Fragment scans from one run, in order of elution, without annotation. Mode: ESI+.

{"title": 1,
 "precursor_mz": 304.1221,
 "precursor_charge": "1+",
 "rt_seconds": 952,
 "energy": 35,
 "ions": [[164.1794, 76], [163.1066, 100], [147.0884, 10], [146.0314, 18], [145.0213, 6]]}

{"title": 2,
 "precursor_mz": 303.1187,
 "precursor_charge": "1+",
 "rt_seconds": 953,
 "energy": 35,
 "ions": [[163.0894, 100], [146.0783, 12], [145.0870, 5]]}

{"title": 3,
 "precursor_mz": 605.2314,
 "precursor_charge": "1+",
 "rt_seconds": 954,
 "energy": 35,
 "ions": [[587.1184, 25], [563.5576, 8], [529.2049, 12], [521.1070, 16], [501.3383, 36], [500.1808, 20], [443.1652, 8], [409.3256, 19], [395.0726, 8], [393.2984, 100], [382.9993, 22], [367.4078, 15], [366.2740, 7], [345.1938, 7]]}

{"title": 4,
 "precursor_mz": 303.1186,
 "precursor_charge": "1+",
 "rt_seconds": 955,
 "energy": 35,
 "ions": [[163.0874, 100], [146.0641, 11], [145.0939, 6]]}

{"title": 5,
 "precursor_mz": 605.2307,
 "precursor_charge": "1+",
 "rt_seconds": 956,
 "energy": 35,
 "ions": [[574.1664, 15], [502.4340, 13], [501.1104, 40], [500.2552, 32], [439.3542, 11], [433.1193, 20], [409.4290, 8], [400.4291, 9], [394.2307, 22], [393.1790, 100], [375.3716, 9], [367.3204, 20], [361.2284, 30], [303.0161, 10]]}

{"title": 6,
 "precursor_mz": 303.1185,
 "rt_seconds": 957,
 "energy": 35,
 "ions": [[163.0776, 100], [146.0599, 14], [145.1065, 6]]}

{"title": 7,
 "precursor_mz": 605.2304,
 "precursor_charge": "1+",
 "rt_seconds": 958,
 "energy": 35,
 "ions": [[588.1553, 10], [575.0090, 4], [531.3941, 9], [530.4696, 8], [528.9476, 12], [501.4953, 10], [485.3553, 19], [394.1973, 22], [393.2144, 100], [375.2748, 7], [362.9365, 4], [361.0522, 6], [302.8292, 32], [288.9286, 8]]}

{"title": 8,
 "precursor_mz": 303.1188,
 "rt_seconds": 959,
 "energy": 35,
 "ions": [[163.0897, 100], [146.0543, 13], [145.0746, 7]]}

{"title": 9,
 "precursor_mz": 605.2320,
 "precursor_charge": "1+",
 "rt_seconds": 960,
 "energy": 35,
 "ions": [[587.2069, 14], [582.8298, 5], [569.0447, 8], [544.8250, 10], [531.0868, 19], [459.4502, 6], [414.4854, 5], [409.0532, 7], [394.4012, 20], [393.2238, 100], [366.4130, 7], [361.2249, 12], [302.9250, 94], [236.1319, 5]]}

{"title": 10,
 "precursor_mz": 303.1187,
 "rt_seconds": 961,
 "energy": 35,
 "ions": [[163.0908, 100], [146.1419, 11], [145.0985, 5]]}

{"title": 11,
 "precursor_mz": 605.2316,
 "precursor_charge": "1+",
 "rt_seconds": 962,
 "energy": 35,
 "ions": [[596.4531, 16], [574.2916, 5], [543.3552, 12], [531.1180, 7], [501.2927, 8], [490.2610, 11], [439.2966, 4], [410.4318, 4], [393.3571, 81], [385.1725, 10], [371.0860, 6], [367.1275, 5], [308.1691, 4], [303.0344, 100]]}

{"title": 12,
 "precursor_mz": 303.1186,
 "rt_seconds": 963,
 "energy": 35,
 "ions": [[163.0455, 100], [146.0521, 13], [145.0885, 7]]}

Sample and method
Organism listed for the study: Eucommia ulmoides
Mass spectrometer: LTQ-FT (Thermo Fisher Scientific)
Sample: tissue: leaf; isolate: KDRI2022_SE33_EU0001; organism: Eucommia ulmoides
Title: Eucommia ulmoides leaf metabolite analysis
